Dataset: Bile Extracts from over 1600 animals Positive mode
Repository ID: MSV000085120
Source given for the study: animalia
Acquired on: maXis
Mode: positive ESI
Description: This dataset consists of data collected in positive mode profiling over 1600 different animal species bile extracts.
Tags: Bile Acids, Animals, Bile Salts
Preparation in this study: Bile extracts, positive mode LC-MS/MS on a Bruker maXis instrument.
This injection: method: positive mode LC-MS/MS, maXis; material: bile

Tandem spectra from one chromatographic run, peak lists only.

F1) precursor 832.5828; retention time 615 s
146.9807   85; 164.9893   10; 184.0733   69; 188.0058   6; 200.9447   9; 216.9214   7; 226.9315   8; 226.9547   18; 244.9809   6; 517.2600   7; 627.5228   30; 628.5262   7; 649.3744   7; 649.5107   100; 650.4904   34; 650.5285   46; 652.6169   8; 773.3542   8; 773.4069   10; 773.5144   57; 774.4977   31; 832.5748   58

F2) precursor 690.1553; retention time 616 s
158.9666   5; 167.0571   7; 216.9243   8; 225.0473   3; 226.9479   6; 239.0908   5; 241.0907   5; 285.0070   3; 287.0060   3; 357.0758   5; 359.0328   3; 360.0188   6; 361.0235   14; 362.0276   5; 363.0169   4; 430.0856   3; 431.0863   3; 432.0917   6; 618.5012   3; 686.4215   7; 687.4276   8; 690.1570   100

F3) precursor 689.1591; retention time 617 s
167.0566   7; 225.0444   5; 239.0912   9; 240.0905   3; 241.0931   4; 299.0600   4; 300.0612   3; 355.0681   3; 356.0724   3; 357.0653   7; 359.0226   11; 360.0247   6; 361.0216   15; 430.0947   3; 431.0739   7; 432.0854   3; 617.5062   4; 618.5103   3; 685.4290   7; 686.4341   8; 687.4564   4; 689.1580   100

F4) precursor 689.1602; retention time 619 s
167.0594   6; 225.0426   6; 226.9425   4; 239.0936   13; 240.0967   8; 241.0980   6; 286.0037   4; 341.0089   4; 355.0721   8; 356.0651   6; 357.0605   7; 359.0249   13; 360.0254   11; 361.0219   10; 362.0161   6; 431.0871   6; 617.5032   5; 685.3837   7; 685.4287   12; 686.4390   11; 687.4656   5; 689.1567   100

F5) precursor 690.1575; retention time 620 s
135.0059   9; 150.0638   6; 158.9561   10; 167.0596   10; 200.9223   6; 216.9212   18; 222.0869   5; 226.0336   5; 226.9540   15; 237.9177   5; 300.0555   9; 341.0201   8; 359.0424   8; 360.0263   13; 361.0198   17; 362.0203   8; 373.0654   5; 431.0773   6; 686.4518   12; 687.4393   15; 688.4301   7; 690.1647   100

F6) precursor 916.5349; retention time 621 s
146.9805   23; 158.9640   28; 200.9488   8; 226.9487   100; 270.9849   12; 294.9411   12; 362.9129   7; 575.5007   9; 597.4819   16; 598.4857   15; 721.4683   23; 722.4739   13; 780.3548   7; 780.4916   21; 780.5649   41; 781.4983   11; 781.5594   18; 782.5513   12; 785.4922   9; 912.7453   21; 913.7429   20; 914.7158   7

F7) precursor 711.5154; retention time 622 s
135.0033   5; 158.9686   6; 200.9504   11; 242.9566   5; 270.9772   5; 325.2049   5; 336.9348   9; 375.9432   5; 643.4679   25; 643.5338   100; 644.5146   46; 645.5400   10

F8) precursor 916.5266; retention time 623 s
146.9613   5; 146.9817   19; 158.9655   31; 200.9563   5; 216.9272   4; 226.9515   100; 294.9212   5; 294.9419   8; 335.1959   4; 575.4976   7; 597.4832   11; 643.5363   8; 644.5260   7; 721.4660   14; 725.5646   4; 780.5542   44; 781.5656   16; 912.7225   7; 913.7260   6; 913.7651   6

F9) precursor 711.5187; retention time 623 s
158.9681   7; 200.9513   6; 204.1875   4; 216.9298   4; 226.9452   4; 312.0440   5; 643.5225   100; 644.5318   32; 645.4419   5; 645.5281   13

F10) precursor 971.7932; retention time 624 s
146.9804   34; 200.9490   9; 216.9196   26; 226.9517   40; 362.9146   21; 395.2755   14; 430.9112   38; 566.8972   9; 649.5025   23; 650.5173   10; 715.5509   17; 773.4647   10; 773.5213   15; 774.5175   11; 780.5463   11; 832.5297   12; 832.5897   61; 833.5927   22; 834.5815   14; 836.6481   40; 837.6480   13; 971.7855   100

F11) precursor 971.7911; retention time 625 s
146.9822   52; 216.9200   12; 218.9208   13; 226.9472   52; 270.9743   10; 362.9303   28; 395.2717   23; 430.9159   21; 498.8961   13; 649.5118   38; 650.5297   12; 651.5309   13; 773.4893   13; 773.5451   14; 774.5133   26; 780.5670   14; 832.5775   43; 833.5781   27; 836.6576   67; 837.6622   33; 969.7013   10; 971.7786   100

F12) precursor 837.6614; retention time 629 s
134.9994   5; 146.9831   17; 158.9646   19; 184.0739   43; 216.9232   6; 226.9519   100; 227.9509   9; 270.9785   5; 294.9319   8; 315.0027   4; 362.9241   30; 430.9016   11; 628.5264   9; 649.5138   5; 650.5128   23; 651.5207   9; 773.4535   4; 774.5104   5; 775.4921   5; 833.5820   8; 835.5743   8; 837.6630   66

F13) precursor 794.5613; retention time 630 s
146.9816   100; 184.0733   37; 200.9525   8; 226.9582   20; 465.2243   9; 542.4262   9; 542.4902   28; 543.4930   10; 543.5210   16; 544.5035   8; 589.5123   19; 611.4969   26; 612.4460   9; 612.5037   10; 666.4914   41; 667.4402   10; 667.4885   13; 725.5540   23; 735.5069   9; 736.5029   11; 792.4781   10; 794.5634   28

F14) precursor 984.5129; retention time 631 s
146.9806   20; 158.9640   33; 200.9481   7; 226.9474   100; 270.9775   13; 362.8962   6; 597.4878   9; 598.4825   7; 643.5339   6; 666.4398   6; 721.4398   8; 721.4899   15; 723.4659   6; 780.4401   8; 780.5394   40; 781.4703   9; 781.5538   38; 782.5557   9; 784.4886   14; 832.5862   9; 981.2226   6; 981.7840   7

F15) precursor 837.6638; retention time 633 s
146.9815   36; 158.9638   12; 184.0730   38; 226.9106   14; 226.9492   100; 294.9359   15; 362.9246   31; 430.8768   6; 430.9195   22; 498.9112   7; 628.5433   7; 650.4420   7; 650.5237   21; 651.4509   6; 651.5213   9; 774.4971   6; 774.5222   8; 775.5222   7; 833.5986   13; 834.5826   6; 835.5094   5; 837.6625   40

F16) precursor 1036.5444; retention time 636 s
134.9998   11; 146.9757   11; 158.9660   8; 226.9516   50; 336.9349   7; 362.9181   9; 634.8799   8; 649.5156   27; 650.5371   8; 773.4550   13; 773.5175   20; 774.5211   15; 832.4643   11; 832.5773   100; 833.4727   9; 833.5895   39; 834.5436   12; 834.5911   15; 836.6415   11; 837.6483   8; 900.5575   8; 971.8011   13

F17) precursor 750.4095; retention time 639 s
135.0029   10; 146.9854   6; 158.9632   6; 184.0721   6; 226.9565   17; 270.9764   10; 616.5392   8; 616.5812   5; 693.3675   5; 709.2670   8; 709.3813   100; 710.2894   10; 710.3854   47; 711.3771   54; 712.3582   14; 712.4003   15; 750.4091   4

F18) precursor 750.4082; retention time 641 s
135.0059   7; 146.9791   4; 158.9639   6; 184.0732   6; 216.9231   4; 226.9507   7; 270.9777   7; 362.9258   6; 616.5717   7; 709.2405   4; 709.3850   100; 710.3882   40; 711.3842   52; 712.3132   4; 712.3845   24; 713.3929   6; 750.4185   8

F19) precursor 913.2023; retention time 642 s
146.9836   17; 158.9597   11; 174.9518   5; 200.9378   6; 200.9538   9; 216.9122   6; 226.9513   18; 301.0711   5; 355.0317   4; 355.0694   9; 356.0692   7; 362.9278   6; 430.9179   7; 575.5088   7; 597.4803   7; 721.4761   9; 722.4620   5; 780.5560   24; 781.5629   9; 832.5897   6; 910.7413   5; 913.1987   100

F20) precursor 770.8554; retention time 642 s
158.9661   14; 164.0142   4; 184.0745   97; 185.0786   4; 226.9526   100; 294.9323   8; 362.9283   22; 430.9106   10

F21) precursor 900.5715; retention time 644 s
146.9824   65; 158.9646   9; 200.9546   10; 216.9213   10; 226.9517   56; 341.3069   9; 362.9320   13; 430.8994   11; 627.5121   11; 649.4188   11; 649.5175   65; 650.5277   28; 773.3989   10; 773.5021   56; 774.4756   18; 774.5059   27; 775.4978   10; 832.5903   100; 833.5958   50; 834.5525   15; 834.6078   14; 836.6564   13

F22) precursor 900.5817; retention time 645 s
146.9825   52; 158.9662   11; 200.9562   8; 218.9247   9; 226.9507   31; 270.9837   13; 294.9332   11; 354.8982   9; 362.9144   15; 627.5313   10; 628.5353   12; 649.5145   64; 650.4460   8; 650.5211   36; 773.4001   9; 773.5137   55; 774.5175   34; 775.4850   10; 832.5896   100; 833.5873   80; 834.5991   11; 836.6647   10

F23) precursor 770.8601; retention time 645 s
158.9629   19; 164.0031   4; 184.0737   65; 185.0791   7; 226.9532   100; 227.9574   4; 294.9404   9; 362.9303   15; 430.9115   4

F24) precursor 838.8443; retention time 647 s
146.9798   11; 158.9628   13; 184.0705   10; 226.9513   100; 270.9800   6; 294.9389   6; 362.9217   22; 430.9003   13; 498.9017   5; 597.4904   4; 836.6724   18

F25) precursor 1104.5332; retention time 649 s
146.9819   17; 216.9186   18; 226.9507   50; 227.9576   9; 270.9843   10; 362.9278   18; 430.9105   12; 498.9041   9; 649.4521   7; 649.5048   22; 694.9024   9; 773.3959   9; 773.4997   15; 774.4674   9; 774.5153   19; 780.4849   9; 828.5459   9; 832.4265   10; 832.5865   100; 833.5920   50; 834.5851   15; 901.5941   9

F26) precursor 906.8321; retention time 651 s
146.9820   16; 216.9226   5; 226.9531   100; 228.9571   6; 294.9414   18; 362.9266   37; 363.9317   7; 430.9139   20; 431.8891   5; 498.8907   7; 649.5283   4; 651.5188   6; 773.5085   5; 780.5642   6; 833.5905   6; 836.6699   5; 840.5078   4

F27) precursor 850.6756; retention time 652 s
146.9523   5; 146.9818   28; 158.9685   11; 200.9265   6; 200.9555   7; 226.9505   12; 378.9035   6; 575.4863   7; 575.5161   8; 597.4797   27; 598.4462   15; 598.4890   10; 599.4805   6; 721.4882   23; 722.4644   14; 723.4796   6; 780.5563   29; 781.5480   23; 782.5682   10; 784.4880   16; 785.4535   7; 850.6821   100

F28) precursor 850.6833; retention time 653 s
146.9856   43; 158.9635   6; 226.9445   15; 243.9425   7; 465.2285   6; 575.5079   14; 576.4991   6; 597.4883   32; 598.4281   6; 598.4977   10; 721.4697   25; 722.3477   5; 722.4741   12; 723.4887   6; 780.5472   39; 781.4977   9; 781.5530   28; 782.5154   7; 782.5799   7; 784.4911   9; 785.4879   9; 850.6754   100

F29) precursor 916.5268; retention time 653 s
146.9841   32; 158.9643   20; 200.9567   7; 226.9513   100; 575.4968   13; 597.4783   22; 598.4641   13; 721.4778   16; 722.4872   8; 780.5551   63; 781.4777   10; 781.5410   21; 781.5668   22; 782.5628   13; 832.6361   8; 850.5695   12; 850.6717   56; 851.6066   7; 851.6596   26; 852.6211   8; 913.9938   6; 914.1900   8

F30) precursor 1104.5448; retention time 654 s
146.9750   15; 226.9525   33; 270.9575   7; 294.9393   11; 336.9156   10; 362.9250   25; 430.8845   9; 430.9182   9; 498.9006   10; 649.4413   7; 649.5094   17; 650.4828   9; 694.8754   7; 773.5242   23; 774.4653   9; 774.5231   13; 780.5516   9; 795.5706   7; 832.5751   100; 832.6720   7; 833.5811   37; 834.5818   11

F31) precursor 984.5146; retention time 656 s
146.9818   27; 158.9343   8; 158.9636   38; 226.9520   100; 227.9551   11; 270.9687   12; 597.4955   16; 649.5073   8; 721.4539   16; 721.4891   20; 722.5062   13; 727.6146   8; 774.5125   14; 780.5576   37; 781.5137   9; 781.5652   18; 782.5695   15; 784.5190   10; 832.5961   8; 850.6293   27; 850.6723   51; 851.6761   22

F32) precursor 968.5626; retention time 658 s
146.9824   24; 216.9273   8; 226.9522   40; 270.9770   12; 352.9036   7; 354.8908   10; 362.9321   12; 430.9080   10; 627.5106   9; 627.5546   8; 649.5056   53; 650.5172   26; 773.5031   51; 774.4789   26; 775.5103   11; 775.5519   8; 780.5362   10; 828.5501   8; 832.4432   13; 832.5856   100; 833.5909   64; 834.5881   12

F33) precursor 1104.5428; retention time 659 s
146.9741   7; 158.9701   8; 226.9528   34; 270.9739   8; 362.9282   7; 430.8941   11; 626.8969   8; 649.4953   11; 650.4915   11; 650.5305   9; 773.4951   28; 774.5150   25; 780.5582   10; 806.5430   10; 832.3729   8; 832.5865   100; 833.4573   8; 833.5973   56; 834.5340   7; 834.6107   11; 901.5531   8; 950.8927   8

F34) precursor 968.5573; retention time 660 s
146.9852   36; 158.9623   11; 200.9428   17; 226.9528   40; 270.9800   15; 352.8896   12; 362.9169   18; 430.9044   10; 566.8875   15; 649.3949   13; 649.5177   63; 650.4623   10; 650.5149   35; 689.5385   9; 773.4988   51; 774.5207   23; 775.5111   11; 832.4513   15; 832.5820   100; 833.5804   81; 834.5283   11; 834.5876   15

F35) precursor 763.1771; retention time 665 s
158.9609   4; 163.9973   2; 167.0548   11; 168.0547   3; 184.0732   17; 185.0816   4; 225.0432   3; 226.9498   8; 239.0967   5; 240.0998   4; 299.0628   7; 300.0624   7; 301.0621   9; 302.0567   4; 359.0279   5; 360.0232   4; 361.0119   4; 416.0292   3; 431.0818   3; 621.4786   3; 622.4955   3; 763.1803   100

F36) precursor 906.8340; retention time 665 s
146.9887   11; 158.9669   15; 216.9140   9; 226.9521   100; 228.9583   6; 294.9441   12; 298.0296   8; 362.8678   6; 362.9280   34; 363.9218   7; 430.9134   42; 477.2411   5; 498.9056   15; 566.8935   8; 650.4335   5; 650.5287   6; 775.5314   9; 834.5803   6; 834.6912   7; 835.6139   5; 905.1052   6; 905.2277   6

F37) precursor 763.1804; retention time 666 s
167.0570   8; 184.0743   17; 185.0795   5; 216.9228   3; 225.0468   5; 226.9545   7; 239.0931   6; 240.0952   7; 241.0945   3; 299.0635   12; 300.0592   13; 301.0606   6; 302.0614   3; 356.0682   5; 357.0666   3; 359.0229   5; 360.0262   6; 361.0023   5; 361.0314   6; 417.0306   4; 432.0797   3; 763.1804   100

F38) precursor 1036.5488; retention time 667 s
146.9829   17; 226.9503   34; 270.9805   14; 294.9404   13; 356.0617   5; 362.9300   7; 424.9851   7; 430.9132   16; 498.8980   6; 540.8655   7; 566.8978   7; 649.5151   30; 650.5236   11; 773.5111   28; 781.5682   6; 832.4370   12; 832.5806   100; 833.5914   44; 834.6013   14; 835.6235   8; 901.5792   6; 902.6187   5

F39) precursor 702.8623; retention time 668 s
158.9661   19; 184.0726   51; 226.9518   100; 294.9399   4; 362.9223   11

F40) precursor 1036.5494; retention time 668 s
135.0174   6; 146.9850   17; 158.9658   8; 226.9502   28; 270.9756   8; 284.9178   7; 362.9200   30; 422.7986   5; 430.9180   14; 649.5218   15; 650.5030   16; 724.4615   5; 773.4933   17; 774.4966   10; 775.5123   7; 832.4540   13; 832.5894   100; 833.4561   6; 833.5916   61; 834.5264   9; 834.5834   16; 901.6001   6

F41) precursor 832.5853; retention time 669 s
146.9827   99; 147.9798   4; 164.9957   7; 184.0722   10; 203.1782   5; 226.9515   14; 267.2668   4; 341.3091   19; 342.3055   4; 489.2424   7; 627.4634   6; 627.5399   17; 628.5389   9; 649.5153   100; 650.5220   48; 651.5187   11; 763.1810   6; 773.3723   5; 773.5146   54; 774.5095   23; 775.5132   8; 832.5884   50

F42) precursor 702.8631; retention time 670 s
158.9648   18; 184.0734   56; 185.0672   4; 226.9508   100; 362.9304   6

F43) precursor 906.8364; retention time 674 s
146.9828   6; 158.9622   8; 226.9519   100; 227.9563   5; 270.9661   5; 294.9371   9; 362.9275   20; 430.9104   29; 498.8937   6; 632.9507   4; 635.8936   5; 651.5324   5; 834.5881   5

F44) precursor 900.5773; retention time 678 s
135.0032   5; 146.9820   53; 158.9617   7; 226.9544   22; 270.9812   8; 341.3021   14; 362.9269   9; 430.9141   6; 627.5324   10; 628.5385   7; 649.5163   66; 650.4572   8; 650.5185   28; 651.5252   6; 773.5126   57; 774.4424   8; 774.5278   18; 775.5131   11; 776.5005   5; 832.5885   100; 833.5860   48; 834.5995   16

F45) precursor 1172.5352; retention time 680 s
146.9845   17; 226.9093   8; 226.9531   26; 362.9299   10; 430.9072   15; 462.8833   7; 498.9104   10; 649.5006   10; 773.5198   23; 774.5114   15; 775.5222   8; 780.5537   8; 832.3780   10; 832.4713   10; 832.5786   100; 833.5045   9; 833.5840   45; 834.5604   13; 834.6050   18; 835.6299   8; 900.5557   13; 901.5332   11

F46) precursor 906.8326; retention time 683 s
146.9845   6; 158.9676   15; 226.9534   100; 270.9673   6; 294.9445   12; 362.9255   53; 363.9308   4; 364.9181   5; 370.9400   5; 430.8022   4; 430.9105   32; 498.8974   14; 566.8885   11; 634.8359   6; 649.5175   4; 726.5730   5; 774.5279   5; 835.5721   7

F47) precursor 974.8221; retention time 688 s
132.0816   6; 135.0091   5; 146.9798   13; 158.9634   6; 200.9484   6; 226.9527   100; 254.9908   5; 294.9302   16; 362.9274   35; 401.9313   7; 430.4946   5; 430.9120   64; 498.8995   18; 566.8887   6; 649.4967   7; 651.5065   7; 721.4717   10; 807.5552   7; 832.5738   8; 834.5707   7; 971.7399   6; 971.7919   6

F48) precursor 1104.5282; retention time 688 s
226.9521   27; 270.9783   9; 325.9590   6; 362.9363   9; 430.9084   13; 491.9390   7; 649.5142   23; 650.5252   9; 773.4532   14; 773.5060   28; 774.4878   14; 780.5245   8; 781.5422   8; 832.4283   14; 832.5821   100; 833.5916   62; 834.5734   17; 834.6131   13; 835.5930   7; 836.6171   6; 900.5746   8; 901.5585   7

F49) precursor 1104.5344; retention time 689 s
146.9769   10; 200.9510   8; 226.9530   34; 270.9551   7; 294.9495   6; 362.9250   15; 430.9177   7; 447.9131   8; 474.9124   6; 491.8975   7; 649.5134   19; 650.4383   7; 650.4916   10; 773.4998   23; 774.5151   12; 781.5591   6; 832.4237   8; 832.5771   100; 833.5842   54; 834.5740   20; 835.5949   6; 900.5454   8

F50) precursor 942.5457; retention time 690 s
146.9834   29; 158.9615   33; 226.9497   100; 270.9777   13; 294.9310   11; 362.8970   9; 362.9294   15; 430.9134   9; 601.4893   7; 670.6146   15; 671.5821   8; 725.5781   6; 745.4741   7; 747.4404   12; 747.5051   8; 748.4836   8; 780.5450   9; 804.5549   8; 806.4242   7; 806.5640   27; 807.5235   7; 832.6003   8

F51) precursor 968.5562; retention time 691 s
146.9794   38; 158.9627   10; 226.9496   33; 270.9713   13; 290.0233   8; 362.9240   17; 430.9122   14; 489.2420   6; 627.5360   7; 649.5147   86; 650.5161   24; 651.4702   7; 773.4722   31; 773.5137   57; 774.4193   8; 774.5146   26; 775.5245   11; 832.5851   100; 833.5869   44; 834.5598   16; 896.7372   10; 896.7742   8

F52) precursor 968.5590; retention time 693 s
146.9816   40; 226.9525   24; 270.9837   9; 362.9212   12; 430.9085   10; 628.5319   8; 649.4161   6; 649.5125   55; 650.4974   21; 650.5292   21; 773.3485   6; 773.4154   8; 773.5034   39; 774.5100   22; 775.5227   8; 832.4396   7; 832.4877   12; 832.5805   100; 833.5797   44; 834.5225   7; 834.5645   13; 896.7308   7

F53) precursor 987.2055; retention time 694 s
146.9838   21; 158.9625   22; 226.9515   100; 294.9474   8; 356.0670   10; 362.9118   12; 430.8945   12; 498.8828   13; 515.9871   9; 650.5194   10; 721.4739   13; 723.4780   9; 780.5386   36; 781.5016   10; 781.5540   13; 782.5659   21; 783.5576   8; 784.4904   11; 832.5630   8; 832.6034   13; 833.5861   8; 987.2049   77

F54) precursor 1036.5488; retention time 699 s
135.0040   10; 146.9805   14; 200.9509   12; 226.9536   31; 270.9781   22; 294.9361   11; 420.8872   7; 430.9087   20; 474.9331   10; 634.8742   12; 649.5198   21; 650.5138   14; 773.3742   7; 773.4786   28; 773.5055   27; 774.5117   27; 775.4838   10; 775.5252   10; 832.4615   20; 832.5839   100; 833.5922   83; 834.5847   17

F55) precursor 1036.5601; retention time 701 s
146.9780   12; 158.9666   12; 226.9510   26; 270.9827   9; 294.9397   7; 362.8979   9; 362.9262   7; 379.9278   8; 413.2635   9; 430.9146   11; 649.5165   26; 650.5234   15; 773.5011   37; 774.4729   9; 774.5236   23; 780.5570   7; 832.4904   28; 832.5877   100; 833.4820   12; 833.5925   56; 834.5960   18; 835.6016   7

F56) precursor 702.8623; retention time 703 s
158.9645   21; 184.0741   39; 226.9502   100; 294.9303   6; 362.9243   8

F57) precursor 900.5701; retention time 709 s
146.9822   68; 158.9638   7; 164.9882   6; 216.9217   7; 226.9514   35; 270.9742   19; 294.9413   6; 341.3023   8; 362.9204   8; 489.2424   7; 627.5426   10; 649.3835   8; 649.5178   96; 650.5205   29; 651.5091   12; 773.5126   73; 774.5091   39; 832.5752   100; 833.5805   56; 834.6010   19; 896.7266   6; 897.7456   6

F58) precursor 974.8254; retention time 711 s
146.9814   19; 158.9663   11; 164.9302   5; 226.9512   100; 294.9370   23; 362.9228   36; 363.9229   6; 364.9307   6; 430.9031   47; 498.8563   9; 498.8975   12; 500.7844   5; 500.9496   5; 566.8497   6; 566.8956   10; 651.5294   6; 702.8629   7; 775.5062   6; 782.5461   5; 832.5594   6; 832.6208   6; 835.5919   5

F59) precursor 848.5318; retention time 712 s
135.0026   9; 146.9823   100; 200.9545   7; 226.9499   26; 430.8959   9; 542.4851   8; 575.5195   12; 597.4844   52; 598.4813   15; 599.5060   12; 721.3839   8; 721.4479   21; 723.4892   20; 724.4839   7; 725.4968   10; 780.3742   7; 780.5292   38; 781.4626   12; 781.5565   19; 782.4734   16; 782.5587   47; 783.5485   14

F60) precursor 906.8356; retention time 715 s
146.9806   4; 158.9697   7; 226.9114   8; 226.9498   100; 227.9553   5; 294.9462   10; 362.8689   4; 362.9281   30; 363.9139   5; 430.9091   29; 498.8929   7

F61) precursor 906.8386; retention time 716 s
146.9828   5; 158.9570   9; 226.9532   100; 227.9561   5; 270.9753   5; 294.9389   14; 362.9214   33; 363.9299   5; 430.9111   25; 498.9044   6; 634.8792   4; 652.5311   4; 780.5602   5; 832.5925   4

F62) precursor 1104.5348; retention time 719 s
146.9854   11; 226.9626   23; 270.9748   17; 430.9118   15; 634.8801   9; 649.5316   30; 692.8632   7; 694.0244   7; 725.5439   13; 773.5151   18; 774.5095   14; 775.5123   9; 780.5536   9; 832.4588   17; 832.5826   100; 833.4418   20; 833.5301   17; 833.5898   54; 834.5649   9; 834.6089   20; 835.6120   10; 901.5897   12

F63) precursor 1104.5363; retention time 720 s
146.9805   13; 226.9513   48; 270.9714   16; 362.9258   13; 430.9018   12; 474.9579   7; 492.9428   7; 498.8647   7; 649.5173   12; 650.5151   8; 692.8814   8; 773.4362   8; 773.5178   23; 774.4102   8; 774.4824   11; 774.5222   9; 832.3007   10; 832.5837   100; 833.2844   7; 833.4589   8; 833.5822   62; 834.6017   19
